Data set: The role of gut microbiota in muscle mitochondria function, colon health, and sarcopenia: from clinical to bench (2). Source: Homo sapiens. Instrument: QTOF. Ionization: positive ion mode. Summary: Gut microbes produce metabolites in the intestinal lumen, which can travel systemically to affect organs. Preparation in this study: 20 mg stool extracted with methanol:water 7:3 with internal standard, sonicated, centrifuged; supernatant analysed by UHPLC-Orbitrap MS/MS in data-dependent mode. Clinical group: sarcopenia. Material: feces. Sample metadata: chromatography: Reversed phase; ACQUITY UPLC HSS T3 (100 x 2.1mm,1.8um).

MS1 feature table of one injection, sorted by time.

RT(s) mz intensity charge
60 116.070 4.2e2 -
60 98.470 3.5e2 -
61 117.055 6.3e2 -
61 260.197 5.5e2 -
61 62.018 3.9e2 -
61 104.993 2.7e2 -
61 123.092 1.4e3 -
61 69.070 9.8e2 -
61 120.080 7.7e2 -
62 100.112 1.6e3 -
62 157.133 1.1e3 -
62 171.113 9.0e2 -
62 111.091 6.0e2 -
63 176.139 1.6e3 -
63 167.118 9.7e2 -
63 188.165 8.3e2 -
63 163.061 6.9e2 -
64 206.118 1.6e3 -
64 197.129 1.5e3 -
64 174.124 7.4e2 -
64 230.959 3.5e2 -
64 491.246 9.5e2 -
64 137.107 8.7e2 -
65 204.102 5.0e2 -
66 114.128 4.8e2 -
66 125.107 4.6e2 -
67 220.098 6.7e2 -
67 199.108 1.6e3 -
67 104.053 1.5e3 -
67 170.081 1.5e3 -
67 204.132 1.3e3 -
67 235.119 1.2e3 -
67 242.139 1.2e3 -
67 116.071 1.0e3 -
67 175.108 9.2e2 -
67 181.102 9.0e2 -
67 228.124 8.7e2 -
67 194.081 8.3e2 -
67 240.124 7.9e2 -
67 193.098 7.3e2 -
67 246.144 7.1e2 -
67 56.050 7.0e2 -
67 229.157 6.4e2 -
67 244.126 5.2e2 -
67 267.181 5.0e2 -
67 251.139 4.9e2 -
67 254.139 4.8e2 -
67 212.129 4.8e2 -
67 94.041 4.6e2 -
67 74.061 3.5e2 -
68 200.101 1.6e3 -
68 164.073 1.5e3 -
68 243.134 1.3e3 -
68 238.108 1.3e3 -
68 188.128 1.2e3 -
68 70.065 1.2e3 -
68 215.139 1.2e3 -
68 159.028 1.2e3 -
68 242.102 1.2e3 -
68 245.113 1.1e3 -
68 123.044 1.1e3 -
68 216.124 1.1e3 -
68 212.092 1.1e3 -
68 241.155 1.1e3 -
68 198.112 1.0e3 -
68 200.128 9.9e2 -
68 225.125 9.7e2 -
68 158.117 9.7e2 -
68 119.035 9.7e2 -
68 80.050 9.4e2 -
68 253.118 9.1e2 -
68 102.055 8.8e2 -
68 184.143 8.7e2 -
68 155.082 8.6e2 -
68 214.108 8.4e2 -
68 178.086 8.3e2 -
68 269.151 7.6e2 -
68 187.107 7.6e2 -
68 321.201 7.4e2 -
68 273.144 7.4e2 -
68 231.140 7.2e2 -
68 255.134 7.1e2 -
68 360.165 7.0e2 -
68 267.135 7.0e2 -
68 239.140 6.4e2 -
68 201.124 6.2e2 -
68 271.130 6.1e2 -
68 378.175 5.8e2 -
68 260.159 5.6e2 -
68 217.119 5.5e2 -
68 185.130 5.4e2 -
68 389.240 5.2e2 -
68 276.153 5.2e2 -
68 78.035 5.0e2 -
68 299.161 4.9e2 -
68 160.108 4.7e2 -
68 289.140 4.7e2 -
68 352.160 4.4e2 -
68 423.146 4.3e2 -
68 287.160 4.2e2 -
68 270.097 4.1e2 -
68 314.123 4.1e2 -
68 98.097 3.7e2 -
68 281.151 3.5e2 -
68 95.049 3.2e2 -
68 325.140 3.1e2 -
68 303.157 3.0e2 -
68 328.144 2.8e2 -
68 204.087 1.5e3 -
68 258.096 1.3e3 -
68 218.139 1.2e3 -
68 145.134 1.1e3 -
68 186.077 1.0e3 -
68 256.119 9.0e2 -
68 254.109 8.9e2 -
68 272.113 7.4e2 -
68 348.176 7.4e2 -
68 274.069 7.3e2 -
68 126.066 7.2e2 -
68 288.199 6.3e2 -
68 110.035 6.3e2 -
68 274.139 6.3e2 -
68 190.071 5.9e2 -
68 163.061 5.6e2 -
68 258.137 5.1e2 -
68 282.122 5.0e2 -
68 91.055 4.9e2 -
68 126.055 4.9e2 -
68 144.065 4.8e2 -
68 119.049 4.5e2 -
68 190.108 4.3e2 -
68 295.130 4.0e2 -
68 296.115 3.9e2 -
68 272.148 3.5e2 -
68 143.117 3.3e2 -
68 244.154 3.2e2 -
69 283.129 1.6e3 -
69 233.149 1.5e3 -
69 186.123 1.4e3 -
69 130.050 1.3e3 -
69 84.045 1.2e3 -
69 148.061 1.1e3 -
69 353.120 1.0e3 -
69 212.053 9.5e2 -
69 218.083 7.0e2 -
69 113.034 4.2e2 -
69 81.045 3.6e2 -
69 230.139 3.5e2 -
69 343.155 3.4e2 -
69 330.156 3.3e2 -
69 264.134 3.1e2 -
69 276.108 3.0e2 -
69 209.094 3.0e2 -
69 329.083 2.9e2 -
69 278.124 5.6e2 -
69 86.061 5.1e2 -
69 89.042 4.4e2 -
69 314.169 3.9e2 -
69 128.070 3.9e2 -
69 162.013 3.6e2 -
69 302.132 3.4e2 -
70 237.087 1.4e3 -
70 247.129 1.1e3 -
70 229.118 1.0e3 -
70 215.102 9.8e2 -
70 169.098 9.3e2 -
70 197.099 9.2e2 -
70 172.133 6.5e2 -
70 342.213 6.3e2 -
70 245.159 5.2e2 -
70 315.161 4.8e2 -
70 98.962 3.3e2 -
70 298.134 2.7e2 -
70 237.123 1.2e3 -
70 77.039 5.9e2 -
70 364.195 5.2e2 -
70 221.094 4.8e2 -
70 380.167 4.6e2 -
70 312.145 4.4e2 -
70 300.147 3.7e2 -
70 262.111 3.3e2 -
70 143.119 3.1e2 -
71 203.175 1.3e3 -
71 212.038 9.9e2 -
71 286.139 9.2e2 -
71 211.143 6.4e2 -
71 308.121 4.9e2 -
71 188.072 4.3e2 -
71 323.047 4.3e2 -
71 331.233 3.3e2 -
71 102.092 3.2e2 -
71 144.102 1.1e3 -
71 162.112 6.6e2 -
71 184.097 6.3e2 -
71 204.150 4.5e2 -
71 268.026 4.2e2 -
71 145.009 3.1e2 -
72 301.143 1.5e3 -
72 305.056 1.2e3 -
72 241.119 1.0e3 -
72 176.066 8.8e2 -
72 308.083 8.2e2 -
72 214.093 7.2e2 -
72 248.063 6.0e2 -
72 246.042 6.0e2 -
72 278.150 5.6e2 -
72 379.157 5.3e2 -
72 252.051 3.5e2 -
72 172.098 3.5e2 -
72 211.075 3.3e2 -
72 198.074 1.0e3 -
72 98.060 6.8e2 -
72 198.160 6.7e2 -
72 188.092 5.6e2 -
72 281.113 5.0e2 -
72 231.078 4.7e2 -
72 210.075 4.2e2 -
72 313.141 4.1e2 -
72 324.096 3.6e2 -
72 176.092 2.9e2 -
72 65.994 2.7e2 -
73 259.129 8.9e2 -
73 233.044 7.8e2 -
73 308.170 7.3e2 -
73 231.169 3.6e2 -
73 218.117 2.5e2 -
73 261.180 1.1e3 -
73 142.123 1.0e3 -
73 292.102 8.1e2 -
73 81.070 3.0e2 -
74 107.073 9.1e2 -
74 137.060 3.3e2 -
74 219.049 2.7e2 -
74 235.991 8.8e2 -
74 265.153 6.4e2 -
74 221.028 5.2e2 -
74 113.994 4.9e2 -
74 108.081 4.6e2 -
74 283.057 4.3e2 -
74 186.054 4.2e2 -
74 204.123 4.0e2 -
74 167.023 3.4e2 -
75 239.022 1.1e3 -
75 261.144 9.4e2 -
75 251.139 5.2e2 -
75 310.130 4.6e2 -
75 346.196 4.6e2 -
75 371.145 3.5e2 -
75 214.143 3.3e2 -
75 209.128 1.2e3 -
75 178.089 9.7e2 -
75 156.980 8.0e2 -
75 134.097 5.3e2 -
75 174.149 4.7e2 -
75 202.107 3.7e2 -
75 298.129 3.2e2 -
75 252.977 2.9e2 -
76 213.123 1.2e3 -
76 190.086 6.4e2 -
76 252.123 5.6e2 -
76 236.092 4.8e2 -
76 244.127 4.0e2 -
76 309.106 3.7e2 -
76 285.146 3.4e2 -
76 269.113 9.2e2 -
76 242.111 5.5e2 -
76 382.150 5.3e2 -
76 251.074 5.1e2 -
76 209.097 3.5e2 -
76 170.092 3.2e2 -
77 171.150 8.1e2 -
77 270.133 7.8e2 -
77 267.057 7.1e2 -
77 292.140 7.1e2 -
77 282.153 6.9e2 -
77 295.165 6.9e2 -
77 297.145 6.0e2 -
77 81.033 4.3e2 -
77 343.155 3.8e2 -
77 228.123 3.3e2 -
77 187.087 3.2e2 -
77 185.997 1.1e3 -
77 173.066 7.5e2 -
77 167.056 7.2e2 -
77 270.135 6.8e2 -
77 144.065 6.5e2 -
77 336.165 4.8e2 -
77 82.015 4.6e2 -
77 204.008 4.3e2 -
77 192.018 4.2e2 -
77 178.986 4.2e2 -
77 288.153 4.1e2 -
77 268.120 4.1e2 -
77 316.140 2.6e2 -
78 201.102 1.0e3 -
78 206.119 8.8e2 -
78 255.170 6.0e2 -
78 276.123 5.5e2 -
78 151.061 5.4e2 -
78 217.119 4.9e2 -
78 309.144 4.6e2 -
78 335.131 4.5e2 -
78 176.128 4.2e2 -
78 257.977 3.0e2 -
78 265.115 1.3e3 -
78 74.061 1.0e3 -
78 204.102 6.1e2 -
78 113.034 5.6e2 -
78 174.091 5.3e2 -
78 302.207 5.1e2 -
78 203.022 3.6e2 -
78 332.181 3.0e2 -
78 122.964 2.3e2 -
79 257.149 6.3e2 -
79 355.150 4.1e2 -
79 296.114 4.0e2 -
79 287.124 3.9e2 -
79 327.156 3.5e2 -
79 230.223 8.8e2 -
79 185.092 7.7e2 -
79 156.113 6.5e2 -
79 284.100 5.8e2 -
79 231.083 4.4e2 -
79 204.143 4.0e2 -
79 270.096 2.7e2 -
80 245.100 4.6e2 -
80 280.120 3.9e2 -
80 179.118 3.4e2 -
80 298.133 2.7e2 -
80 296.157 2.6e2 -
80 272.092 2.6e2 -
80 212.092 1.1e3 -
80 182.117 9.7e2 -
80 300.154 7.9e2 -
80 221.092 5.0e2 -
80 297.148 4.3e2 -
80 322.137 4.1e2 -
81 208.133 1.1e3 -
81 245.204 5.6e2 -
81 236.093 4.9e2 -
81 273.144 3.7e2 -
81 144.048 2.4e2 -
81 168.065 9.0e2 -
81 201.196 5.1e2 -
81 352.139 4.3e2 -
82 227.148 1.1e3 -
82 252.084 8.3e2 -
82 198.094 5.5e2 -
82 152.070 4.1e2 -
82 257.115 3.4e2 -
82 242.138 2.9e2 -
82 317.180 2.7e2 -
83 235.108 4.6e2 -
83 181.133 2.5e2 -
83 126.066 6.9e2 -
83 193.098 3.8e2 -
84 272.123 5.1e2 -
84 266.140 4.6e2 -
84 286.110 3.3e2 -
84 282.134 2.9e2 -
84 304.143 2.7e2 -
84 193.132 2.5e2 -
84 128.070 2.5e2 -
84 206.081 7.3e2 -
84 83.050 7.0e2 -
84 187.155 4.5e2 -
84 150.055 4.2e2 -
84 232.098 4.0e2 -
85 187.180 1.1e3 -
85 258.144 9.4e2 -
85 210.076 8.8e2 -
85 235.138 5.2e2 -
85 177.993 4.6e2 -
85 218.158 4.4e2 -
85 253.091 3.5e2 -
85 96.961 2.8e2 -
85 267.097 7.8e2 -
85 144.065 7.0e2 -
85 251.101 6.9e2 -
86 267.134 8.7e2 -
86 86.061 7.6e2 -
86 291.048 7.3e2 -
86 153.065 2.8e2 -
86 189.992 2.7e2 -
86 275.075 1.3e3 -
86 259.201 6.3e2 -
86 218.117 4.6e2 -
87 127.050 7.5e2 -
87 288.228 7.4e2 -
87 125.107 6.4e2 -
87 102.055 4.1e2 -
87 159.030 4.1e2 -
87 352.159 3.3e2 -
87 241.095 1.1e3 -
87 427.252 6.9e2 -
87 226.069 6.9e2 -
87 151.061 5.6e2 -
87 181.099 4.8e2 -
87 477.206 3.0e2 -
88 311.073 3.3e2 -
